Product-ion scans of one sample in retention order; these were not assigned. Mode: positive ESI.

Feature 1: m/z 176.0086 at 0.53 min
Major (33-100%): 86.0032 95.0096 104.0124 116.0057
Moderate (8-33%): 77.9885 105.0118 118.9441 125.0096
Minor (0-8%): 88.0341 91.9767 97.0027 97.9932 99.0044 146.0040

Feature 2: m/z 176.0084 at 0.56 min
Major (33-100%): 95.0091 104.0141 125.0098
Moderate (8-33%): 86.0002 86.9892 87.0606 116.0043 146.0042
Minor (0-8%): 95.9939 106.9980 108.9932 126.0065

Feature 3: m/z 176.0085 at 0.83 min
Major (33-100%): 95.0081 104.0134
Moderate (8-33%): 86.0027 86.9935 95.9995 98.9778 107.0011 116.0048
Minor (0-8%): 76.9962 87.9988 117.0027 134.9780 137.0020 146.0055

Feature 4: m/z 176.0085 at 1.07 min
Major (33-100%): 86.0029 95.0095 116.0068
Moderate (8-33%): 76.9983 77.9875 104.0127 125.0111
Minor (0-8%): 86.9663 90.0006 96.0043 104.0343 108.9965 136.9605 146.0073

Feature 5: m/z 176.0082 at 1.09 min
Major (33-100%): 95.0091 116.0063
Moderate (8-33%): 77.0025 86.0039 86.9954 96.0021 104.0141 146.0072
Minor (0-8%): 93.9946 95.1014 116.0953 116.1547 125.0147 137.0040

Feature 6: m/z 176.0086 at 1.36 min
Major (33-100%): 86.0034 95.0095
Moderate (8-33%): 104.0144 116.0046 125.0107
Minor (0-8%): 76.9979 77.9894 86.9921 87.9989 105.0109 107.0001 108.0115 120.9596 146.0092

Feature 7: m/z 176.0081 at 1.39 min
Major (33-100%): 86.0044 95.0097 104.0139 116.0048
Moderate (8-33%): 77.0013 86.9959 107.0005 125.0096 146.0081
Minor (0-8%): 72.9888 77.9860 78.9930 94.9841 136.9953

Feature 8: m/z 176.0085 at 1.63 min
Major (33-100%): 86.0028 95.0092 104.0151
Moderate (8-33%): 95.9978 116.0058 125.0121 146.0093
Minor (0-8%): 76.9977 77.9876 99.0052 137.0058

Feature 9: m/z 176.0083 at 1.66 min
Major (33-100%): 86.0036 95.0096 116.0071
Moderate (8-33%): 72.9917 76.9993 86.9920 96.0012 104.0138 125.0093 146.0111
Minor (0-8%): 107.0020 109.9825 117.0063 118.9486

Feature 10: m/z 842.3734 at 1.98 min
Major (33-100%): 331.1544 359.1513 395.1698
Moderate (8-33%): 227.1070 273.1129 275.1258 285.1489 313.1440 332.1604 341.1390 360.1548 377.1644
Minor (0-8%): 255.1016 396.1723

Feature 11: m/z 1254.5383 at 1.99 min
Major (33-100%): 331.1538 359.1495 395.1707
Moderate (8-33%): 360.1533 377.1602 396.1718 435.1646
Minor (0-8%): 273.1122 275.1276 313.1449 332.1589 341.1400 412.1989 430.2122

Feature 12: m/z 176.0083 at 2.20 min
Major (33-100%): 86.0049 95.0095 104.0149 116.0070
Moderate (8-33%): 86.9923 96.0084 107.0008 125.0113 146.0076
Minor (0-8%): 76.9975 92.0500 98.0146 120.0050 137.0103

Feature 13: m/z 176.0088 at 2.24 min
Major (33-100%): 76.9991 86.0029 95.0093 116.0070
Moderate (8-33%): 86.9943 96.0027 104.0150 109.9856 125.0123 146.0093
Minor (0-8%): 79.0206 97.0090 100.0200 117.0034

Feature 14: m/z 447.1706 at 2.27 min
Major (33-100%): 219.0134 237.0298 279.0410 280.0471 369.1599 378.1678 378.6681
Moderate (8-33%): 95.0866 98.9753 119.0829 252.1234 261.0302 373.1610 431.2674

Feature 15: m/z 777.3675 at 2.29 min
Major (33-100%): 79.0203 357.2434 375.2545
Moderate (8-33%): 85.0287 127.0375 145.0475 339.2333 358.2444
Minor (0-8%): 163.0618 185.1279 241.0752 257.1618 340.2448 376.2551

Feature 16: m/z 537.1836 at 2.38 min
Major (33-100%): 417.0630
Moderate (8-33%): 361.0716 418.0665 449.0888 537.1915

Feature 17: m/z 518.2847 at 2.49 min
Major (33-100%): 137.0248 518.2871
Moderate (8-33%): 192.1102 208.0978 220.1298 294.1836 363.0409 365.2457 381.0555
Minor (0-8%): 110.0942 137.1319 144.1053 181.0131 276.1400

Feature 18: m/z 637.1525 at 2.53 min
Major (33-100%): 195.0290
Moderate (8-33%): 151.0388 319.0825
Minor (0-8%): 167.0338 196.0323 219.0316

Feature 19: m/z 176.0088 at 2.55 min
Major (33-100%): 86.0035 95.0094 104.0147 116.0059
Moderate (8-33%): 76.9975 86.9933 96.0005 106.9986 109.9868 125.0095 146.0077
Minor (0-8%): 87.9971 137.0033 139.9148

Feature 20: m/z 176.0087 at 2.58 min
Major (33-100%): 95.0097 104.0150 116.0059
Moderate (8-33%): 76.9982 86.0031 86.9943 96.0024 107.0020 125.0105 146.0056
Minor (0-8%): 94.9838 98.9765 101.1109 102.9500

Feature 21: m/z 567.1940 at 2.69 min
Major (33-100%): 223.0607
Moderate (8-33%): 98.0601 115.0862 224.0651 421.0920 567.2004
Minor (0-8%): 323.0923

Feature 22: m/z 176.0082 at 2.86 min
Major (33-100%): 86.0036 95.0096 116.0056
Moderate (8-33%): 95.9981 104.0131 105.0112 125.0056
Minor (0-8%): 76.9986 96.9963 118.9930 137.0020 146.0080

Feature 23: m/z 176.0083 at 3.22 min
Major (33-100%): 86.0033 95.0097 104.0147 116.0050
Moderate (8-33%): 76.9976 86.9917 87.9296 95.9979 146.0064
Minor (0-8%): 72.9898 77.9868 91.1185 107.0059 125.0116

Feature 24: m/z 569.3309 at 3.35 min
Major (33-100%): 84.0799 86.0951 98.0610 112.0765 115.0864 116.0717 120.0813 140.0703 162.0744 180.1021 268.1692 377.2086
Moderate (8-33%): 256.1702 350.2129

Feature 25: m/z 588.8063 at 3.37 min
Major (33-100%): 588.8138
Moderate (8-33%): 97.0664 98.0613 120.0817
Minor (0-8%): 84.0802 86.0946 116.0732 121.0848 208.1334 346.6642 354.6737 388.6987 389.2067 436.7401

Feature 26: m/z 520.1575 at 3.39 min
Major (33-100%): 137.0241 283.0606 323.0918 334.1102 335.0968
Moderate (8-33%): 70.0657 247.1008 268.0727 290.1328 336.0938 352.1106 353.1125 384.1504 488.1355

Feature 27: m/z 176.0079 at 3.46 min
Major (33-100%): 86.0030 95.0092
Moderate (8-33%): 77.9893 86.9939 95.9992 104.0136 107.9912 113.0200 116.0074
Minor (0-8%): 92.9878 99.0063 115.9113 116.0690 125.0119

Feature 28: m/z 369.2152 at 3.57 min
Major (33-100%): 167.0726 168.0806 194.0963 210.1295 228.1399 369.2182
Moderate (8-33%): 154.0674 180.0798 208.1133 256.1351 323.2173
Minor (0-8%): 169.0808 181.0965 189.0494

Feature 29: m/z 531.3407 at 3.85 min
Major (33-100%): 137.0240 395.3278
Moderate (8-33%): 378.2993 396.3305 531.3471
Minor (0-8%): 138.0296 152.0705 180.1015 336.2493

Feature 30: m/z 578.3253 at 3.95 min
Major (33-100%): 165.0561 193.0348 288.1228 429.1992
Moderate (8-33%): 191.1771 257.0361 289.1332 297.1298 345.1429 385.0604 392.2140 392.7089 411.1817 447.2063

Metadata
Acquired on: Maxis II HD Bruker q-TOF
This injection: material: methyl 2-(2,6-dihydroxy-4-methylbenzoyl)-3,5-dihydroxybenzoate; run type: standard
Study: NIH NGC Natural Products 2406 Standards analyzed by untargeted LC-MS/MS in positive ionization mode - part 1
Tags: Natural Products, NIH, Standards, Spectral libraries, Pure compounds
